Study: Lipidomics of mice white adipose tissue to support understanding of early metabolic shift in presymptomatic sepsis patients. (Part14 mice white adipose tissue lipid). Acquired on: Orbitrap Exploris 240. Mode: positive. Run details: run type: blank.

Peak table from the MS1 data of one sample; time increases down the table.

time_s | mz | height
203 | 559.074 | 1.4e5
203 | 225.043 | 1.1e5
203 | 300.061 | 1.0e5
203 | 566.176 | 8.2e4
203 | 598.111 | 8.1e4
203 | 301.058 | 8.1e4
203 | 503.108 | 7.5e4
203 | 694.521 | 6.8e4
203 | 725.522 | 5.6e4
203 | 705.519 | 5.0e4
204 | 643.151 | 8.5e4
204 | 624.472 | 5.8e4
204 | 390.401 | 5.0e4
204 | 897.667 | 6.6e4
204 | 615.488 | 5.7e4
204 | 599.112 | 5.5e4
205 | 541.451 | 5.6e4
206 | 593.443 | 1.0e5
206 | 662.833 | 9.6e4
206 | 478.178 | 7.8e4
206 | 391.342 | 5.4e4
207 | 601.440 | 6.5e4
207 | 672.526 | 6.0e4
207 | 695.022 | 5.7e4
208 | 574.433 | 7.0e4
208 | 645.400 | 4.8e4
208 | 719.346 | 4.8e4
208 | 643.819 | 4.8e4
209 | 674.288 | 1.7e5
209 | 747.376 | 1.2e5
209 | 554.427 | 6.9e4
209 | 811.106 | 6.7e4
209 | 665.500 | 5.7e4
209 | 673.242 | 5.5e4
210 | 752.563 | 7.4e4
210 | 984.730 | 7.3e4
210 | 623.804 | 6.9e4
210 | 854.207 | 6.4e4
210 | 855.208 | 5.6e4
210 | 439.382 | 5.3e4
211 | 926.689 | 7.3e4
211 | 856.207 | 5.1e4
212 | 662.498 | 8.4e4
212 | 955.709 | 7.1e4
213 | 592.421 | 5.7e4
214 | 566.176 | 1.4e5
214 | 810.604 | 7.1e4
214 | 682.515 | 6.9e4
215 | 1071.793 | 5.5e4
216 | 839.625 | 7.6e4
216 | 868.646 | 7.3e4
216 | 1014.754 | 5.4e4
219 | 312.326 | 9.8e4
221 | 762.179 | 1.2e5
221 | 518.369 | 6.1e4
222 | 701.193 | 9.7e4
222 | 740.890 | 6.3e4
222 | 340.394 | 5.0e4
223 | 1042.771 | 6.3e4
223 | 549.150 | 5.6e4
224 | 740.222 | 1.5e5
224 | 701.527 | 1.3e5
224 | 720.874 | 1.2e5
224 | 995.234 | 1.0e5
224 | 681.846 | 1.0e5
224 | 663.167 | 9.9e4
224 | 527.403 | 9.0e4
224 | 571.931 | 6.8e4
224 | 624.472 | 6.3e4
224 | 681.997 | 5.4e4
224 | 534.284 | 5.2e4
224 | 687.507 | 5.1e4
224 | 659.482 | 9.3e4
224 | 643.485 | 9.2e4
224 | 956.211 | 8.8e4
224 | 593.944 | 6.7e4
224 | 604.456 | 6.5e4
224 | 529.414 | 5.9e4
224 | 611.185 | 5.2e4
224 | 304.175 | 4.9e4
225 | 667.176 | 2.1e5
225 | 758.275 | 1.7e5
225 | 759.230 | 1.6e5
225 | 759.278 | 1.4e5
225 | 685.185 | 1.4e5
225 | 723.142 | 1.4e5
225 | 1072.301 | 1.0e5
225 | 549.416 | 9.6e4
225 | 869.648 | 5.6e4
225 | 1007.724 | 5.0e4
226 | 745.262 | 2.0e5
226 | 739.887 | 1.4e5
226 | 637.468 | 1.1e5
226 | 682.180 | 1.0e5
226 | 615.957 | 9.7e4
226 | 681.495 | 9.1e4
226 | 703.508 | 7.8e4
226 | 585.443 | 6.7e4
226 | 1043.274 | 6.6e4
226 | 674.288 | 6.1e4
